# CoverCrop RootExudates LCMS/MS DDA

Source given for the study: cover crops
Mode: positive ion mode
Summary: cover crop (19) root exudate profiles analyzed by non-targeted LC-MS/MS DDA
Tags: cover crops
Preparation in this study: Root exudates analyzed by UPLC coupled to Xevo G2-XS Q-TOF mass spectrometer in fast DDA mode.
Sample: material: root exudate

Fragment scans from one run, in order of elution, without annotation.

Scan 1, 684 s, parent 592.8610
<pre>
257.125 100
457.205 81
245.084 80
160.068 70
242.174 64
279.075 64
590.897 59
434.163 53
448.710 51
404.232 49
577.344 49
228.099 47
198.077 44
535.366 41
567.831 41
240.200 39
459.822 39
464.140 39
475.064 39
561.722 39
470.824 37
289.115 36
310.252 36
470.226 36
473.975 36
482.390 36
552.194 36
171.048 34
</pre>

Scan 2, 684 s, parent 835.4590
<pre>
835.457 100
160.080 5
819.408 5
371.236 4
764.378 4
688.318 3
413.121 3
563.364 3
340.140 2
505.268 2
351.207 2
501.162 2
680.244 2
336.779 2
815.399 2
234.051 2
297.197 2
448.851 2
486.230 2
790.883 2
346.192 2
676.291 2
385.178 2
440.307 2
157.055 2
676.321 2
762.155 2
829.368 2
</pre>

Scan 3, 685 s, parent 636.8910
<pre>
636.900 100
618.044 10
160.078 8
618.076 7
160.070 3
403.227 3
536.443 3
489.303 3
460.171 3
554.372 3
570.372 3
285.151 2
258.130 2
572.258 2
395.124 2
578.385 2
114.102 2
335.190 2
368.002 2
463.238 2
497.347 2
299.117 2
631.305 2
231.084 2
363.168 2
534.877 2
610.280 2
245.113 2
</pre>

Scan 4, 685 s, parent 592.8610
<pre>
523.321 100
562.202 68
563.276 65
157.122 62
238.124 58
324.174 56
483.118 55
271.136 50
507.186 50
561.344 48
587.418 48
499.195 44
433.192 42
151.082 41
195.146 39
155.115 36
430.135 36
534.429 36
227.130 35
429.174 35
559.384 35
575.308 35
108.087 33
375.184 33
403.212 33
305.212 32
531.223 32
431.287 30
</pre>

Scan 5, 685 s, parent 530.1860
<pre>
499.190 100
160.076 52
500.195 48
383.142 40
130.066 38
382.132 33
130.075 17
371.154 17
255.195 15
370.140 14
382.151 14
441.240 11
354.222 11
301.101 9
371.133 9
300.036 9
497.171 8
271.126 7
302.242 7
370.193 7
402.328 7
299.182 7
487.342 7
145.049 6
243.092 6
393.260 6
392.417 6
323.190 6
</pre>

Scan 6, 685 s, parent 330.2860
<pre>
312.272 100
229.104 79
161.103 73
216.180 73
247.051 73
317.123 67
258.212 62
174.143 60
257.239 60
173.045 58
175.160 54
202.160 52
217.173 52
283.848 52
289.123 52
198.066 50
274.236 50
283.081 50
286.254 50
222.169 48
243.196 48
257.125 48
164.146 46
314.222 46
123.076 44
190.084 44
268.082 44
277.712 44
</pre>

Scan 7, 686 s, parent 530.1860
<pre>
499.193 100
500.192 37
382.147 22
243.088 18
130.065 17
160.084 12
484.169 10
509.331 9
382.128 8
500.213 7
483.163 7
160.075 7
286.109 6
161.082 5
499.161 5
458.093 4
437.244 4
258.105 4
256.103 4
383.151 4
408.265 4
277.158 4
356.125 3
243.108 3
261.012 3
459.117 3
338.887 3
402.791 3
</pre>

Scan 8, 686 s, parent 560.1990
<pre>
498.181 100
497.178 73
499.196 27
499.179 24
381.132 18
382.128 16
370.133 14
525.356 12
382.142 10
160.079 8
140.071 7
381.111 7
502.313 6
526.340 6
458.104 5
360.250 5
413.171 5
526.834 4
383.245 4
235.093 4
400.155 4
526.361 4
160.023 4
367.141 4
516.399 4
367.210 4
437.241 4
441.302 4
</pre>

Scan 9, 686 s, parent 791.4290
<pre>
791.424 100
175.139 7
760.419 6
438.176 5
617.465 5
539.187 4
602.246 4
185.075 4
563.034 3
678.369 3
293.172 3
394.211 3
296.223 3
612.911 3
760.317 3
533.810 3
469.665 2
325.284 2
644.815 2
645.279 2
700.281 2
748.422 2
306.116 2
412.152 2
533.191 2
713.231 2
415.165 2
670.296 2
</pre>

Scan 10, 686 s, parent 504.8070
<pre>
238.041 100
139.007 78
221.086 66
447.015 59
430.167 58
327.103 45
442.168 45
447.733 45
133.092 40
129.018 38
299.164 37
487.505 37
73.033 36
131.066 36
288.139 36
357.144 36
455.295 36
378.898 34
439.063 34
131.048 33
155.047 33
263.009 33
444.196 32
442.187 30
143.093 29
160.071 29
224.864 29
277.135 29
</pre>

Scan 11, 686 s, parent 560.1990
<pre>
498.180 100
497.172 37
499.184 32
382.138 23
497.195 22
381.125 18
498.202 16
499.209 9
254.213 8
345.045 6
383.157 5
560.206 5
383.141 5
382.115 5
542.364 4
530.205 4
493.772 3
529.204 3
385.091 3
413.150 3
478.113 3
262.906 3
273.110 3
526.823 3
261.045 3
261.035 3
520.317 3
526.343 3
</pre>

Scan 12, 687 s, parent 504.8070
<pre>
251.097 100
222.160 84
133.085 76
279.241 59
191.180 53
341.010 53
366.062 53
459.299 51
370.174 49
135.116 47
181.122 47
184.086 47
217.152 47
239.126 47
167.113 45
305.142 45
441.210 45
303.105 43
476.343 43
131.089 41
231.096 41
420.254 41
87.043 39
249.145 39
273.129 39
313.102 39
414.164 39
333.122 37
</pre>

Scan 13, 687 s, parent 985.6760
<pre>
567.324 100
968.994 71
736.453 67
510.450 65
515.256 60
679.298 57
954.335 56
146.056 50
325.203 49
850.209 42
871.997 40
954.835 39
955.385 39
444.148 35
397.017 33
840.817 33
911.733 33
160.078 31
691.244 31
796.330 29
825.354 29
901.385 29
128.044 28
611.330 28
664.572 28
973.469 28
319.156 26
603.384 26
</pre>

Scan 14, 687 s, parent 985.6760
<pre>
985.662 100
956.019 4
227.215 4
411.301 3
798.502 3
796.270 3
532.298 3
835.304 3
913.435 3
936.061 3
884.462 3
524.129 3
308.173 3
321.223 3
899.019 3
901.884 3
928.476 3
955.610 3
174.082 3
299.102 3
465.073 3
771.084 3
776.159 3
826.833 3
924.474 3
926.449 3
944.904 3
954.391 3
</pre>

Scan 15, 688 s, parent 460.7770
<pre>
202.105 100
298.227 50
421.260 44
430.134 44
135.093 43
257.213 40
292.951 40
384.202 40
430.167 38
443.138 35
133.091 32
269.167 30
377.134 30
406.095 30
281.246 29
320.288 29
345.275 29
314.072 27
159.126 26
400.250 26
128.066 24
402.200 24
443.112 24
444.228 23
185.075 22
302.871 22
</pre>

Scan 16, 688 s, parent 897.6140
<pre>
897.613 100
165.102 2
327.153 1
866.418 1
263.181 1
867.451 1
895.937 1
663.258 1
880.571 1
473.280 1
839.198 1
412.146 1
655.189 1
689.244 1
706.833 1
744.887 1
532.290 1
592.354 1
616.109 1
883.689 1
593.267 1
753.446 1
817.299 1
787.303 1
550.307 1
627.215 1
875.476 1
485.144 1
</pre>

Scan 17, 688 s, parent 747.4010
<pre>
747.411 100
601.313 9
161.095 6
371.145 6
704.400 5
685.269 5
671.292 4
670.209 4
387.218 4
491.165 4
717.366 3
438.221 3
525.332 3
560.154 3
562.539 3
574.216 3
702.300 3
706.337 3
113.097 3
131.103 3
622.290 3
655.970 3
669.174 3
482.298 3
681.820 3
732.417 3
133.090 3
274.121 3
</pre>

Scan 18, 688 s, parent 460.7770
<pre>
418.316 100
144.933 81
302.110 75
431.148 68
207.006 64
333.166 60
444.156 60
429.200 55
379.342 53
421.284 53
169.110 51
420.290 51
459.119 51
266.086 49
373.152 49
207.066 47
411.755 47
430.271 47
237.081 45
268.100 45
286.199 45
313.106 45
420.332 45
305.089 40
343.816 40
370.176 40
115.050 38
160.075 38
</pre>

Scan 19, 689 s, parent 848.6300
<pre>
848.640 100
133.088 27
688.265 16
285.279 15
657.274 15
831.586 14
658.250 11
461.149 11
355.253 11
645.372 9
221.139 9
831.609 9
831.642 8
329.299 8
658.276 8
689.295 8
813.401 8
523.140 8
640.326 7
160.077 7
639.245 7
548.343 7
717.829 7
833.631 7
128.054 6
482.144 6
241.244 6
700.274 5
</pre>

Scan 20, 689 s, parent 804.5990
<pre>
804.609 100
787.575 22
133.083 20
89.061 17
221.140 11
788.576 9
177.114 8
774.301 8
353.220 8
160.076 8
117.097 7
127.151 6
708.327 6
309.193 6
161.114 6
285.276 5
398.261 4
113.058 4
723.985 4
330.303 4
557.341 4
789.906 4
531.305 4
554.305 4
265.189 4
747.391 4
329.293 4
330.323 4
</pre>

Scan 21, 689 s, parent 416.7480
<pre>
376.278 100
287.210 90
371.350 67
134.094 62
177.174 62
269.103 62
291.167 56
256.100 51
157.062 48
211.111 46
242.025 46
305.091 44
374.168 43
319.212 41
386.120 41
251.031 39
339.195 39
377.206 39
183.153 38
251.977 38
260.106 38
361.212 38
271.241 36
278.110 36
360.222 36
308.064 34
375.132 34
385.128 34
</pre>

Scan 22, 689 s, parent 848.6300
<pre>
848.622 100
657.249 31
658.273 24
688.276 22
133.087 17
89.061 14
831.594 11
800.318 9
832.626 9
689.283 9
461.160 9
498.184 8
329.306 8
177.118 8
265.162 8
688.292 8
100.085 8
285.282 8
133.077 7
689.267 7
787.573 7
491.157 6
523.486 6
87.044 6
719.208 6
701.494 5
690.187 5
819.355 5
</pre>

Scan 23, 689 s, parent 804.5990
<pre>
804.605 100
787.581 57
133.086 15
788.579 13
329.315 11
773.399 8
221.134 8
175.090 7
89.060 7
397.247 7
285.277 6
567.288 5
775.376 5
591.367 5
161.117 5
307.181 5
329.303 5
131.070 5
177.110 5
177.120 5
523.277 5
265.159 4
319.142 4
529.313 4
592.351 4
622.838 4
627.404 4
731.399 4
</pre>

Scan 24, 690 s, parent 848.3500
<pre>
848.352 100
688.272 50
657.250 37
658.244 14
830.337 13
831.342 9
689.291 9
688.301 9
639.243 7
640.239 7
133.086 7
658.266 6
689.252 6
770.363 6
319.133 6
694.338 5
259.128 5
763.500 5
329.300 5
768.288 4
831.581 4
818.480 4
533.233 4
491.181 4
492.146 3
491.162 3
611.474 3
819.281 3
</pre>

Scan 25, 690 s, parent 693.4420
<pre>
634.484 100
217.102 86
321.110 80
637.402 80
676.290 73
268.165 70
115.116 68
286.125 66
402.132 64
442.241 64
160.079 61
490.201 61
179.067 59
267.175 59
568.398 59
151.117 57
664.309 57
432.269 55
460.170 55
599.396 55
458.182 52
577.205 52
157.102 50
341.143 50
443.238 50
578.222 50
340.871 48
379.102 48
</pre>

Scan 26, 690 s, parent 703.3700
<pre>
703.367 100
504.324 70
614.452 64
631.423 57
506.893 50
177.113 49
184.077 45
673.279 45
594.252 43
610.218 41
160.075 39
672.295 38
440.162 33
687.237 31
419.222 30
546.287 30
633.583 28
239.074 27
625.214 27
689.855 27
397.197 24
544.144 24
556.244 24
578.284 24
266.156 23
673.366 23
138.036 22
481.159 22
</pre>

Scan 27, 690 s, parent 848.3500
<pre>
848.346 100
688.271 31
657.245 23
658.265 23
657.270 15
831.610 9
639.239 9
689.266 8
830.329 8
461.171 6
831.356 6
787.310 5
787.215 5
658.238 5
817.352 5
491.154 5
772.316 5
443.186 4
493.144 4
289.136 4
664.145 4
594.062 4
646.312 4
547.578 4
572.000 4
812.338 4
756.284 3
197.224 3
</pre>

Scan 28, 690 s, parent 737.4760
<pre>
737.477 100
677.260 4
569.374 4
691.082 4
277.254 4
707.340 3
547.161 3
379.151 3
329.141 2
642.029 2
714.440 2
548.266 2
353.181 2
566.671 2
678.472 2
546.233 2
160.071 2
297.089 2
304.154 2
329.089 2
619.407 2
215.183 1
532.403 1
548.179 1
609.252 1
622.262 1
87.081 1
184.073 1
</pre>

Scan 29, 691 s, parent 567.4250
<pre>
89.066 100
133.087 64
89.058 46
177.108 42
204.105 35
526.303 25
546.329 25
327.198 19
83.085 18
117.091 17
481.039 17
71.085 17
143.076 17
543.323 14
216.042 14
423.226 13
178.091 12
251.174 12
483.265 12
550.348 12
128.047 11
314.221 11
370.086 11
392.027 11
402.942 11
479.245 11
269.078 11
402.120 11
</pre>

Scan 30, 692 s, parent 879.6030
<pre>
879.608 100
748.363 4
861.593 4
865.979 3
650.731 3
706.183 3
395.129 2
218.165 2
158.987 2
515.371 2
608.751 2
392.682 2
864.419 2
483.187 2
160.088 2
811.532 2
841.869 2
160.061 2
560.336 2
632.477 2
825.526 2
848.437 2
871.909 2
872.870 2
145.056 2
402.269 2
621.287 2
733.416 2
</pre>

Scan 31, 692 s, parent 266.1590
<pre>
209.119 100
98.987 36
223.132 35
210.123 21
208.109 19
77.041 16
209.130 15
223.143 14
196.123 12
237.057 11
225.078 11
156.892 10
191.076 10
94.039 9
250.171 9
67.058 7
95.084 7
164.109 7
250.080 7
111.051 7
149.134 7
194.102 7
195.099 7
225.063 7
137.134 7
156.091 7
165.071 7
196.966 7
</pre>

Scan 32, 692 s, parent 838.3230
<pre>
714.253 100
715.258 78
745.285 47
716.257 46
776.281 40
746.280 30
684.233 26
746.254 24
747.298 23
714.283 19
777.283 17
458.144 17
471.151 15
433.122 14
555.168 14
457.136 13
534.196 12
684.257 12
463.203 11
331.103 11
281.098 11
553.156 10
554.175 10
426.122 10
587.690 10
160.083 10
476.237 10
665.317 10
</pre>

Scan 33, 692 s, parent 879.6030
<pre>
879.596 100
719.284 13
439.216 7
457.128 5
780.303 5
779.473 5
363.161 4
860.080 4
683.362 4
814.315 3
458.285 3
607.046 3
659.644 3
720.263 3
865.740 3
586.717 3
818.308 3
496.253 3
866.500 3
297.198 3
444.270 3
688.338 3
424.208 3
274.098 2
344.174 2
463.324 2
593.363 2
597.251 2
</pre>

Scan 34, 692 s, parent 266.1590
<pre>
209.120 100
98.988 27
210.128 27
195.117 23
223.135 16
210.117 11
225.842 10
224.136 9
210.082 9
208.107 8
195.104 8
223.125 6
170.985 6
98.980 5
91.056 5
109.096 5
237.156 5
264.135 5
83.083 5
147.083 5
208.123 5
77.038 5
109.031 5
83.089 4
222.117 4
112.968 4
183.124 4
251.165 4
</pre>

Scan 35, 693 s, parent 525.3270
<pre>
525.349 100
524.841 1
</pre>

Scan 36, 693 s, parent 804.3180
<pre>
804.327 100
613.230 82
644.256 67
160.076 28
614.228 20
645.252 20
619.643 16
644.335 13
461.155 12
645.226 12
319.136 10
711.339 9
728.213 9
495.257 8
503.207 8
445.194 8
603.135 8
774.350 8
221.159 8
408.161 7
644.306 7
742.320 7
599.748 7
726.339 7
727.288 7
124.080 6
172.053 6
255.176 6
</pre>

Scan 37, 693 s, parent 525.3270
<pre>
525.349 100
</pre>

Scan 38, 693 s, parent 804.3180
<pre>
613.227 100
644.256 34
645.242 24
644.235 19
614.226 18
614.251 18
206.158 14
652.227 14
743.322 13
644.275 13
804.324 12
159.075 11
540.265 11
491.145 11
491.161 11
498.222 10
160.076 10
692.955 10
582.202 9
527.239 9
492.160 8
580.185 8
758.253 8
653.240 7
764.204 6
410.836 6
773.429 6
196.107 6
</pre>

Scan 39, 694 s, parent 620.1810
<pre>
527.193 100
528.184 92
529.216 86
527.176 68
400.149 64
399.152 51
301.094 50
529.196 44
368.683 29
161.081 28
398.133 28
385.236 28
412.147 26
414.232 25
232.052 24
282.090 24
384.236 24
526.179 24
483.118 22
175.137 21
282.115 20
530.216 20
277.210 20
285.092 20
285.103 20
430.311 20
460.198 20
470.197 20
</pre>

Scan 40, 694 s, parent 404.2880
<pre>
120.081 100
166.087 30
120.089 19
149.063 7
103.056 6
276.203 4
121.086 3
250.100 3
404.289 3
131.047 3
363.182 2
</pre>

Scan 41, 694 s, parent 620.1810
<pre>
527.188 100
398.132 52
268.195 36
384.214 35
507.333 35
590.295 28
592.253 24
561.246 24
380.359 22
528.209 21
319.140 19
399.169 19
450.323 18
298.106 17
268.106 16
472.916 16
611.826 16
302.104 15
261.104 15
500.207 13
583.383 13
162.047 12
530.197 12
607.390 12
175.140 12
272.085 12
515.195 12
266.255 11
</pre>

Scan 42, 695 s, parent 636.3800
<pre>
636.386 100
457.184 14
123.120 13
375.110 11
577.259 9
160.078 9
269.111 8
278.144 7
366.070 7
141.975 6
359.106 6
579.325 6
605.299 6
118.092 6
132.041 6
161.082 6
334.219 6
415.183 6
477.210 6
149.130 6
372.154 6
538.460 6
429.112 6
477.138 6
607.124 6
203.159 5
605.262 5
608.388 5
</pre>

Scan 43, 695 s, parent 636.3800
<pre>
453.158 100
172.996 96
607.826 85
264.165 77
126.060 74
160.090 74
534.782 72
619.316 68
394.250 64
477.368 60
296.061 57
285.151 55
305.248 55
291.210 53
409.195 53
546.185 53
316.950 51
366.302 51
463.312 51
576.196 51
276.144 49
371.239 49
373.161 49
574.278 49
115.070 47
266.210 47
527.450 47
539.666 47
</pre>

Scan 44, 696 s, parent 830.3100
<pre>
491.155 100
639.240 43
160.075 34
157.120 34
830.321 32
215.166 31
671.283 21
491.175 20
653.239 19
670.266 18
639.270 18
670.288 18
459.122 17
772.281 17
492.154 16
331.239 15
180.119 13
813.597 13
670.248 13
462.149 13
492.171 12
773.297 11
348.978 10
461.552 9
158.131 9
640.214 9
671.261 9
640.283 8
</pre>

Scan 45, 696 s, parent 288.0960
<pre>
257.108 100
256.101 96
255.107 12
258.117 10
273.155 9
259.146 7
230.097 7
255.092 6
202.167 5
271.092 5
258.128 5
259.132 4
117.064 4
221.139 4
127.056 4
142.056 3
272.130 3
273.109 3
260.152 3
229.102 2
270.233 2
105.071 2
217.081 2
227.186 2
242.090 2
274.153 2
253.136 2
256.067 2
</pre>

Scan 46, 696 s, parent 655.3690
<pre>
552.846 100
194.133 91
536.375 83
445.124 72
610.419 72
611.397 67
160.077 61
301.090 57
149.106 45
147.066 43
492.370 43
384.201 41
295.203 40
390.706 40
448.239 40
475.161 40
477.159 38
225.098 37
294.128 34
576.343 34
309.205 33
187.110 32
281.116 32
413.713 32
585.232 32
216.084 30
373.155 30
625.281 30
</pre>

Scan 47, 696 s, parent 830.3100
<pre>
491.153 100
157.122 79
670.269 77
492.168 52
157.134 46
639.237 44
639.257 38
640.258 38
461.150 29
115.081 27
215.164 22
158.131 22
772.309 21
117.087 19
830.299 17
671.266 17
99.079 14
773.301 14
57.024 13
581.209 13
99.083 13
640.240 12
213.967 12
768.410 11
652.232 10
215.174 10
173.120 10
760.386 10
</pre>

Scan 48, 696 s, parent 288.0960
<pre>
257.107 100
256.100 95
230.100 10
273.150 10
259.137 5
274.151 5
132.997 4
258.109 4
145.102 4
217.089 3
272.144 3
147.083 3
246.128 3
245.117 3
260.136 3
129.064 3
259.150 2
258.129 2
119.089 2
135.871 2
</pre>

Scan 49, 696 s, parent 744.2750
<pre>
442.135 100
314.080 71
425.139 60
327.083 56
443.136 51
327.095 43
683.263 38
652.250 29
315.085 23
413.144 22
651.236 19
395.135 18
328.095 15
473.143 15
682.232 15
412.119 15
284.067 14
282.130 14
443.121 14
465.256 13
514.315 13
553.183 12
296.077 12
426.140 12
685.419 12
708.401 12
716.505 12
425.158 11
</pre>

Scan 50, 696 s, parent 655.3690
<pre>
625.336 100
612.382 94
588.300 84
219.076 77
595.364 77
551.367 70
160.080 67
611.394 64
256.107 60
311.111 60
620.514 58
429.124 57
598.769 55
595.289 54
323.031 49
329.117 48
438.165 48
125.094 45
288.196 45
442.202 45
465.218 45
535.327 45
625.353 45
624.223 44
273.060 41
383.176 41
594.260 41
388.235 39
</pre>

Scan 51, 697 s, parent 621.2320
<pre>
528.188 100
530.199 64
430.159 61
399.145 55
270.075 54
529.198 51
445.179 46
344.206 44
444.322 44
484.962 34
147.108 32
263.123 32
442.157 32
396.136 31
592.321 31
283.088 28
560.218 28
383.235 27
312.099 26
492.273 26
560.197 26
591.358 26
528.205 26
529.209 25
581.303 25
479.333 24
491.310 24
182.108 23
</pre>
